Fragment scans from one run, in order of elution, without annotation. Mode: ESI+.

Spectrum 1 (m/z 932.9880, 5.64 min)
dominant: 85.039	97.036	111.049	129.052	147.067	205.203	243.086	286.069	358.176	423.355	441.218	441.368	443.375	555.240	617.421	640.291	677.987	773.398	786.427	786.929	838.019	850.948	852.990	859.445	888.707	916.603	922.027	932.979.

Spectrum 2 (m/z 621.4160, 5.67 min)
dominant: 621.417. intermediate: 95.094	181.055	217.137	236.060	241.042	247.150	251.163	280.702	285.159	294.212	295.247	300.099	329.199	337.189	393.257	408.974	423.353	423.467	433.019	441.022	459.288	467.276	474.999	477.250	499.348	529.283	585.310.

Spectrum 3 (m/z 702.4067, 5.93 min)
dominant: 333.181. intermediate: 58.985	86.102	91.063	102.061	111.897	116.079	143.084	176.127	185.097	186.156	201.075	229.158	267.119	287.165	293.129	307.141	332.768	333.235	334.186	335.206	374.232	411.200	446.258	492.120	521.573	564.242	602.976.

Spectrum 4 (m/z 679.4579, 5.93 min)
dominant: 679.460. intermediate: 101.077	142.958	227.951	243.055	262.114	330.697	385.678	416.063	493.767	536.059	593.132	644.166. minor: 176.067	192.005	199.126	244.135	278.008	380.821	387.272	455.835	466.666	473.108	501.358	514.953	583.359	586.999	589.236.

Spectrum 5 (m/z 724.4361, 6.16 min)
dominant: 437.192. intermediate: 120.086	132.866	269.004	302.885	361.858	369.162	413.666	437.265	438.197. minor: 142.937	168.078	202.114	225.195	249.123	261.040	261.227	269.128	272.159	330.853	344.197	610.006	635.412	637.910	647.444	648.729	689.360	703.028.

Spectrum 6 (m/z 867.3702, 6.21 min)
dominant: 453.166. intermediate: 454.167	455.166. minor: 113.025	130.052	165.989	174.083	201.137	236.147	238.131	287.116	318.195	395.353	417.678	417.853	429.205	437.188	452.932	453.093	456.166	472.727	501.282	571.708	598.080	690.211	748.804	765.959	808.392.

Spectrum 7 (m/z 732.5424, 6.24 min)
dominant: 318.298. intermediate: 64.939	68.056	102.071	117.097	133.096	171.112	175.137	191.768	205.089	233.218	245.080	292.242	315.259	319.305	330.958	341.198	351.109	416.292	429.144	437.190	472.274	554.346	570.459	570.991	581.786	715.523	732.549.

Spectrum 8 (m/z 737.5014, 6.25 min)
dominant: 737.502. intermediate: 84.049	110.970	129.072	132.089	154.945	164.090	173.078	200.160	221.006	233.176	239.105	286.834	299.150	305.871	344.072	417.959	437.196	493.299	642.150	660.351	680.065	683.314	707.283. minor: 156.006	259.146	416.948	545.290.

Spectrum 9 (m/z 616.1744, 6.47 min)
dominant: 557.161	616.173. intermediate: 115.078	260.180	555.162	557.294. minor: 123.122	173.138	174.869	177.070	185.097	190.038	266.272	349.108	355.083	367.838	382.464	394.286	395.250	410.317	443.321	490.310	502.034	557.227	558.163	558.308	565.333	583.249.

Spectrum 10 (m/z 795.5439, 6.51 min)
dominant: 795.537. intermediate: 101.079	104.115	136.013	148.061	176.138	197.082	233.176	239.096	251.101	351.083	358.151	373.222	428.222	437.198	459.244	460.192	460.751	476.192	513.101	574.307	592.136	627.227	654.571	655.608	679.216	696.116	780.487.

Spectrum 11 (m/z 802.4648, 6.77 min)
dominant: 476.272. intermediate: 104.114	164.923	167.073	179.073	206.101	231.168	259.114	284.157	343.205	357.177	368.238	415.233	433.233	434.246	439.025	452.184	459.262	476.365	477.277	478.297	509.200	519.329	529.164	631.042	632.369	665.576	682.992.

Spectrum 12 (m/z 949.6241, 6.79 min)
dominant: 496.338	497.340. intermediate: 518.318. minor: 104.112	105.112	184.074	196.783	313.275	323.972	361.185	363.292	385.120	421.380	468.858	478.328	479.330	480.456	495.978	498.349	499.340	519.314	524.296	534.299	550.249	568.353	620.280	800.494	926.495.

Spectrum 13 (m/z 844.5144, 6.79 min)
dominant: 518.318. intermediate: 104.115	459.245	519.322. minor: 84.057	105.117	146.981	339.068	355.128	384.660	402.970	415.224	461.241	478.328	496.346	508.348	512.003	516.619	517.455	518.179	518.219	518.382	519.442	520.325	521.356	523.009	534.289	644.267.

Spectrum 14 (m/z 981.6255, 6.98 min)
dominant: 544.330	545.338. intermediate: 46.066	104.113	199.073	234.145	389.172	438.288	458.947	467.895	482.152	485.254	488.182	496.334	498.766	502.334	503.354	522.354	524.365	546.349	560.339	656.178	657.350	746.439. minor: 367.338	480.347	560.998	668.220.

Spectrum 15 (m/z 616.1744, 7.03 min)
dominant: 616.176. intermediate: 126.974	135.011	180.080	195.086	198.166	199.085	216.985	248.070	301.220	313.268	319.224	325.158	330.177	341.264	343.224	349.234	407.358	435.961	441.353	443.265	443.305	476.734	544.320	553.158	557.165	574.299	574.759.

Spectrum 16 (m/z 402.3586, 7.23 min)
dominant: 283.262. intermediate: 85.119	97.071	106.084	121.108	133.082	153.134	164.931	171.086	185.135	186.984	207.986	221.080	231.135	238.113	279.236	284.267	285.056	293.201	296.291	311.136	313.254	343.184	343.235	359.175	365.292	399.900	400.297.

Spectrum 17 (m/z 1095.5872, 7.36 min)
dominant: 570.277. intermediate: 465.230	483.246	524.365	548.302	571.281	633.815	771.323	1095.592. minor: 184.071	292.106	349.290	381.283	422.266	440.251	448.030	450.217	469.156	486.256	490.566	494.757	526.301	546.860	549.280	551.295	802.256	925.455	1008.615.

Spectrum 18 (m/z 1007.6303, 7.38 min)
dominant: 482.323. intermediate: 341.305	464.313	483.326	526.292. minor: 106.057	184.078	198.054	216.076	342.315	421.270	423.271	465.317	466.321	484.320	484.395	497.941	504.309	508.339	524.364	525.376	526.374	527.296	528.298	548.290	586.254	655.380	841.316.

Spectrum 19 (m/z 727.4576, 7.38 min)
dominant: 727.458. intermediate: 126.060	132.107	186.077	197.076	199.186	205.095	221.136	267.178	330.170	371.220	385.186	415.281	433.251	433.350	448.266	454.665	465.224	520.734	526.206	526.303	551.673	610.271	659.396	663.957	670.169	682.364	694.128.

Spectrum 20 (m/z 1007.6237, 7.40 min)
dominant: 482.323. intermediate: 464.310	483.322	504.301	524.369	526.284	527.292. minor: 106.054	125.879	189.171	249.079	275.304	341.307	342.305	374.463	421.271	443.264	465.233	465.312	481.232	482.262	483.397	484.322	505.309	505.354	528.298	787.232	951.377.

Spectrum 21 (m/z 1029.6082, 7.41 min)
dominant: 504.306	548.296. intermediate: 271.111	341.363	371.829	398.192	444.302	461.268	461.327	464.355	467.341	482.309	482.348	505.311	506.318	521.188	524.347	526.278	546.341	547.356	549.287	549.331	550.292	660.218	810.141	882.291	934.925	1006.754.

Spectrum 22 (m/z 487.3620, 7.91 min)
dominant: 487.358. intermediate: 98.931	111.127	141.099	244.020	309.169	333.150	369.216	445.266	469.359	484.239. minor: 178.978	191.147	242.288	244.869	253.225	257.150	343.224	345.234	355.286	364.263	368.201	377.215	383.204	429.268	439.218	458.437	485.257.

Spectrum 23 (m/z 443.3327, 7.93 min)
dominant: 443.336. minor: 117.097	142.952	143.049	143.160	144.094	152.996	157.020	164.929	169.025	194.933	213.105	225.091	227.930	234.860	267.211	286.191	291.135	307.281	311.255	345.204	354.234	355.012	379.202	385.967	386.190	403.669	435.658.

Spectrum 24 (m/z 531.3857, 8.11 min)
dominant: 531.386. intermediate: 108.054	133.086	142.949	153.018	219.145	253.098	365.280	369.337	394.369	419.309	465.271	489.302. minor: 212.070	251.166	258.982	285.236	291.230	293.194	357.229	369.139	413.306	427.321	435.371	471.299	472.291	482.501	529.296.

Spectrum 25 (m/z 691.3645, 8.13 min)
dominant: 691.363. intermediate: 184.073	203.129	215.042	263.132	270.169	293.259	300.285	309.112	335.119	335.257	341.190	358.244	362.270	371.158	377.266	378.268	383.351	391.283	399.212	407.712	418.292	422.985	481.201	544.654	554.374	569.357	689.518.

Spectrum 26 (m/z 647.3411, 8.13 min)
dominant: 647.334. intermediate: 81.077	104.113	131.072	177.147	209.082	232.099	276.912	277.213	293.150	295.178	311.108	321.241	326.306	343.216	347.189	348.204	348.818	349.245	359.227	365.140	421.037	427.206	620.226	624.908. minor: 144.073	280.266	307.263.

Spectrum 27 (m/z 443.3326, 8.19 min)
dominant: 443.331. intermediate: 97.036	105.009	115.099	161.137	189.129	235.205	255.110	306.114	341.179	425.261. minor: 96.087	118.976	119.054	140.104	168.065	189.099	198.185	217.044	241.919	291.247	305.294	307.190	311.143	383.156	385.038	416.108	441.336.

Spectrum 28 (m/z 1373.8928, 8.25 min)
dominant: 366.139. intermediate: 204.092	367.146. minor: 186.092	187.085	205.091	220.088	265.287	368.139	369.155	399.137	528.180	529.201	574.383	577.288	596.313	611.244	627.968	684.640	685.644	685.681	690.240	692.297	715.571	738.510	745.105	835.589	1371.063.

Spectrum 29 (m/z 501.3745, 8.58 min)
dominant: 501.373. intermediate: 176.072	251.167	459.309. minor: 134.102	149.134	164.928	174.995	177.090	256.172	258.931	283.132	285.310	293.116	307.183	320.177	349.201	385.264	385.315	387.167	402.411	442.811	444.289	454.380	457.266	465.331	485.344.

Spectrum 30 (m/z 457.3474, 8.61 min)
dominant: 457.346. intermediate: 405.167. minor: 110.009	118.097	121.088	133.070	147.082	189.099	205.083	211.064	214.072	221.086	257.207	259.018	281.145	295.147	313.277	320.269	327.233	337.200	344.230	366.946	372.964	374.263	378.308	383.070	398.017	454.279.

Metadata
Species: Mus musculus
MS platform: maXis
Study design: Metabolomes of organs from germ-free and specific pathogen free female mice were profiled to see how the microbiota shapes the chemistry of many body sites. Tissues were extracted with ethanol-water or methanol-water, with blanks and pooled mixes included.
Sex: female
Extract: methanol-water (1:1)
Genotype: germ free
Health: healthy
Method: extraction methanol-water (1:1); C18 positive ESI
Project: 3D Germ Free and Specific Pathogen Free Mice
